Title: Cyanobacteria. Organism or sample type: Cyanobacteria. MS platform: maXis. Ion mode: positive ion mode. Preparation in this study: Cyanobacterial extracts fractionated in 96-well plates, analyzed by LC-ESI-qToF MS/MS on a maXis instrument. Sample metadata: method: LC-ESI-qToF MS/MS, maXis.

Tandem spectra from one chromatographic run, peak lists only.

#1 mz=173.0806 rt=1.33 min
# abundant (above 33% of base peak)
97.993 106.999 137.001 146.005
# less abundant (8-33%)
116.004 132.009 140.042 151.010 170.962 173.079

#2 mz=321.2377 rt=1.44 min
# abundant (above 33% of base peak)
162.974 240.988
# less abundant (8-33%)
147.013 149.964 163.980 164.968 241.991 242.987
# low abundance (below 8%)
191.182 259.024

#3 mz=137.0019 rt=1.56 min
# abundant (above 33% of base peak)
97.995 106.999 116.006
# low abundance (below 8%)
90.984 97.919 98.990 105.980 106.021 110.011 117.003

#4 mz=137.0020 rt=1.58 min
# abundant (above 33% of base peak)
97.994 106.998 116.004
# less abundant (8-33%)
98.991 118.006 125.009
# low abundance (below 8%)
109.102 111.030 118.021 119.012

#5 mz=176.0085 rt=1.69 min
# abundant (above 33% of base peak)
97.994 106.999 116.006 137.001 146.006
# less abundant (8-33%)
98.994 100.077 101.003 107.997 138.995

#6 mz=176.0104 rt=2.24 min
# abundant (above 33% of base peak)
97.994 107.000 137.002
# less abundant (8-33%)
101.001 107.999 116.004 120.004 134.954 137.998 146.005

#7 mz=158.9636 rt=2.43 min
# abundant (above 33% of base peak)
97.994 106.999 116.005
# less abundant (8-33%)
98.991 107.997 116.975 137.001 137.998 146.006 147.007

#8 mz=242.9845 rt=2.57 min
# abundant (above 33% of base peak)
162.974
# less abundant (8-33%)
117.005 122.099 123.076 124.013 159.038 163.977 164.106 202.968 210.933

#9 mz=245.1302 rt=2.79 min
# abundant (above 33% of base peak)
245.127
# less abundant (8-33%)
106.075 120.080 164.107 165.109 189.140 199.069 243.090 243.120 243.148

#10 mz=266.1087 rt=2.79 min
# abundant (above 33% of base peak)
182.050 186.088 266.108
# less abundant (8-33%)
149.096 184.072 187.090 199.071 205.096 248.096 264.116

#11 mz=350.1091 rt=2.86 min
# abundant (above 33% of base peak)
350.108
# less abundant (8-33%)
244.028 302.145 336.106
# low abundance (below 8%)
222.032 231.041 257.125 270.099 317.133 332.150

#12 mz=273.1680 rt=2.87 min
# abundant (above 33% of base peak)
195.097 273.166
# less abundant (8-33%)
105.071 131.088 146.066 171.066 196.112 197.127 236.130 257.128

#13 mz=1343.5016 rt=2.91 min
# abundant (above 33% of base peak)
683.239 684.243
# less abundant (8-33%)
661.255 685.239
# low abundance (below 8%)
662.253 680.228 680.733 686.238

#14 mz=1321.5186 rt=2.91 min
# abundant (above 33% of base peak)
661.258 662.259
# less abundant (8-33%)
633.262 663.257
# low abundance (below 8%)
423.121 451.123 634.264 664.263 683.242

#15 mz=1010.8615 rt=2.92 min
# abundant (above 33% of base peak)
680.230 680.730 681.235 683.241
# less abundant (8-33%)
350.102 661.256 681.727 682.231 684.250 685.239

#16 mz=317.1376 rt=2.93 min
# abundant (above 33% of base peak)
162.973 240.987
# less abundant (8-33%)
229.127 237.109 258.992 270.160 315.139 315.175 315.217 317.136

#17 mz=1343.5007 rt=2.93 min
# abundant (above 33% of base peak)
683.240 684.242
# less abundant (8-33%)
685.244
# low abundance (below 8%)
661.258 662.259 680.727 681.238 686.248 687.239 715.189

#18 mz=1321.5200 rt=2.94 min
# abundant (above 33% of base peak)
661.258 662.259
# less abundant (8-33%)
633.266 663.263 664.261
# low abundance (below 8%)
423.121 531.141 644.223 665.265 683.241

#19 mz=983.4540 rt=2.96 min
# abundant (above 33% of base peak)
482.277 983.445
# less abundant (8-33%)
235.073 284.178 361.100 385.219 395.215 414.220 510.275 541.194

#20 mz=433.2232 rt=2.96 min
# abundant (above 33% of base peak)
105.068 190.098 217.085 249.165 331.143 383.122 397.234 431.204 431.236 431.295

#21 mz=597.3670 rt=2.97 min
# abundant (above 33% of base peak)
178.122 580.333
# less abundant (8-33%)
149.096 244.133 245.132 374.246 467.248 468.255 581.343 597.360

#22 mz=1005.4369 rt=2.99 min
# abundant (above 33% of base peak)
1005.430
# low abundance (below 8%)
157.056 207.126 326.203 511.190 751.824 961.409 977.438 978.448 1003.410

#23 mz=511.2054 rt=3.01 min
# abundant (above 33% of base peak)
466.675 511.201
# less abundant (8-33%)
431.156 431.232 453.678 465.681 467.178 467.679 479.682 509.257

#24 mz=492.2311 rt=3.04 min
# abundant (above 33% of base peak)
230.026 299.048 316.077 361.093 421.686 469.717 470.218 478.230 478.730 483.715

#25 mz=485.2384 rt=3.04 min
# abundant (above 33% of base peak)
485.234
# less abundant (8-33%)
105.068 255.157 285.168 412.291 413.254 426.331 430.298 482.275 483.257

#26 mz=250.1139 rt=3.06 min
# abundant (above 33% of base peak)
182.048 250.113
# less abundant (8-33%)
134.046 165.024 184.044 194.049
# low abundance (below 8%)
107.036 111.124 171.118 206.082

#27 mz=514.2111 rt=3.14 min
# abundant (above 33% of base peak)
511.200 511.701 512.204
# less abundant (8-33%)
466.677 467.178 467.679 489.197 489.690 504.204 512.702

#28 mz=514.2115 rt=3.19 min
# abundant (above 33% of base peak)
466.678 511.199 511.701 512.201
# less abundant (8-33%)
390.146 467.176 467.675 480.185 488.693 512.701

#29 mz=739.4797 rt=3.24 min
# abundant (above 33% of base peak)
247.184 275.175 374.242 487.326 488.333 739.477
# less abundant (8-33%)
134.094 253.154 276.182 365.170

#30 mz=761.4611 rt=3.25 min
# abundant (above 33% of base peak)
761.455
# less abundant (8-33%)
223.150 244.095 268.129 353.175 417.226 418.269 437.183 553.781 655.375

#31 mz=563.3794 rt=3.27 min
# abundant (above 33% of base peak)
563.378
# less abundant (8-33%)
110.034 181.119 250.181 284.175 295.125 385.211 448.183 560.238 561.315

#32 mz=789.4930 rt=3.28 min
# abundant (above 33% of base peak)
789.488
# less abundant (8-33%)
683.404
# low abundance (below 8%)
209.122 226.960 419.233 435.233 437.183 537.357 684.414 782.821

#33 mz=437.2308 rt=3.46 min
# abundant (above 33% of base peak)
359.236 437.231
# less abundant (8-33%)
126.092 217.156 237.117 242.180 275.202 287.238 332.165 400.226

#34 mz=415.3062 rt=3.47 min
# abundant (above 33% of base peak)
415.301
# less abundant (8-33%)
135.114 161.133 211.084 245.119 253.145 353.204 376.236 376.734 413.283

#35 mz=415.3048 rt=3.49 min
# abundant (above 33% of base peak)
415.303
# less abundant (8-33%)
211.072 242.156 285.153 339.153 353.220 354.217 412.179 413.220 413.279

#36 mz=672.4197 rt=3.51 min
# abundant (above 33% of base peak)
672.412
# less abundant (8-33%)
100.112 330.205 670.414
# low abundance (below 8%)
210.152 334.236 338.260 339.271 379.243 669.368

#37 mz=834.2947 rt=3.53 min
# abundant (above 33% of base peak)
834.288
# less abundant (8-33%)
484.185
# low abundance (below 8%)
237.104 252.081 365.109 404.253 413.117 430.139 485.180 591.224

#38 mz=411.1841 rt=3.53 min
# abundant (above 33% of base peak)
411.181
# less abundant (8-33%)
331.188
# low abundance (below 8%)
193.024 195.129 209.130 209.159 254.102 275.136 322.675 333.172

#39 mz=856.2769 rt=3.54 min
# abundant (above 33% of base peak)
856.268
# less abundant (8-33%)
140.115 217.120 237.127 342.247 486.010 502.358 828.267 829.267 853.381

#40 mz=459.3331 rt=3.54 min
# abundant (above 33% of base peak)
459.327
# less abundant (8-33%)
121.105 284.068 330.183 331.150 457.315
# low abundance (below 8%)
211.124 222.027 294.104 346.184

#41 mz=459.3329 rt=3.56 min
# abundant (above 33% of base peak)
459.332
# less abundant (8-33%)
110.123 116.889 246.178 293.135 353.150 424.173 439.274 457.263 457.308

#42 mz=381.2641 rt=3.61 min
# abundant (above 33% of base peak)
381.262
# less abundant (8-33%)
270.255 297.095 302.211 305.174 348.134 379.243
# low abundance (below 8%)
187.076 205.192 306.945

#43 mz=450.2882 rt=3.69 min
# abundant (above 33% of base peak)
184.096 212.129 450.285
# less abundant (8-33%)
138.098 142.091 261.056 275.065 302.165 303.166 370.346

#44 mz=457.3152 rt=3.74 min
# abundant (above 33% of base peak)
239.162 457.314
# less abundant (8-33%)
127.004 191.025 240.164 301.131 302.135 320.142 379.145
# low abundance (below 8%)
455.304

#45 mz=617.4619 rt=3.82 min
# abundant (above 33% of base peak)
617.458
# less abundant (8-33%)
131.048 151.100 282.925 293.988 318.183 344.671 460.152 539.412 549.387

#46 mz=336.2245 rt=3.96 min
# abundant (above 33% of base peak)
112.026 125.044 138.103 157.096 179.964 238.152 261.145 281.190 299.207 336.222

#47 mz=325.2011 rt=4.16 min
# abundant (above 33% of base peak)
325.198
# less abundant (8-33%)
277.178 291.195 292.201 323.174
# low abundance (below 8%)
185.094 249.148 255.176 285.276 296.254

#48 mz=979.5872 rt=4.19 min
# abundant (above 33% of base peak)
979.581
# less abundant (8-33%)
90.084 331.187 354.176 385.196 592.226 655.421 673.293 710.400 823.444

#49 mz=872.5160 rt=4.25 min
# abundant (above 33% of base peak)
872.508
# less abundant (8-33%)
337.138 390.262 414.720 453.118 620.372 622.364 650.300 709.250 811.307

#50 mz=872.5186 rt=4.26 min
# abundant (above 33% of base peak)
620.377 872.516
# less abundant (8-33%)
158.962 320.121 320.189 390.260 488.132 505.288 619.115 708.477

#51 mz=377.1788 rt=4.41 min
# abundant (above 33% of base peak)
377.174
# low abundance (below 8%)
136.126 212.047 281.881 303.138 324.142 333.169 350.183 375.212 375.299

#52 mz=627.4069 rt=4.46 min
# abundant (above 33% of base peak)
325.199
# less abundant (8-33%)
111.115 168.016 229.124 305.910 324.207 326.201 514.203 518.930 539.209

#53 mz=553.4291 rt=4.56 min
# abundant (above 33% of base peak)
553.423
# less abundant (8-33%)
121.101 147.115 157.101 171.110 173.135 249.190 371.289 535.413 551.365

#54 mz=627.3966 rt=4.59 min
# abundant (above 33% of base peak)
315.164 333.176
# less abundant (8-33%)
316.167 317.218 334.171 351.186 592.367 609.378 610.384 627.398

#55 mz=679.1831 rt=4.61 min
# abundant (above 33% of base peak)
679.178
# less abundant (8-33%)
121.103 166.026 184.041 201.068 393.072 402.096 621.137 623.145 675.386

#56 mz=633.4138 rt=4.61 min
# abundant (above 33% of base peak)
339.189
# less abundant (8-33%)
315.162 317.208 336.252 340.192 341.204 343.143 531.189 631.348 631.393

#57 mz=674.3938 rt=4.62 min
# abundant (above 33% of base peak)
674.386
# less abundant (8-33%)
167.086 201.068 310.151 339.191 357.085 377.216 383.220 401.094 512.283

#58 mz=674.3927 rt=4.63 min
# abundant (above 33% of base peak)
674.387
# less abundant (8-33%)
180.999 184.049 265.127 315.169 383.216 385.141 446.291 495.299 672.401

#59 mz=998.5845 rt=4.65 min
# abundant (above 33% of base peak)
993.563 994.560 998.577
# less abundant (8-33%)
305.155 332.179 339.195 707.401 995.566 996.511 996.577

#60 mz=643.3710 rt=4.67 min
# abundant (above 33% of base peak)
331.135 349.147
# less abundant (8-33%)
301.090 329.120 330.126 332.139 333.142 350.153 367.149 607.344
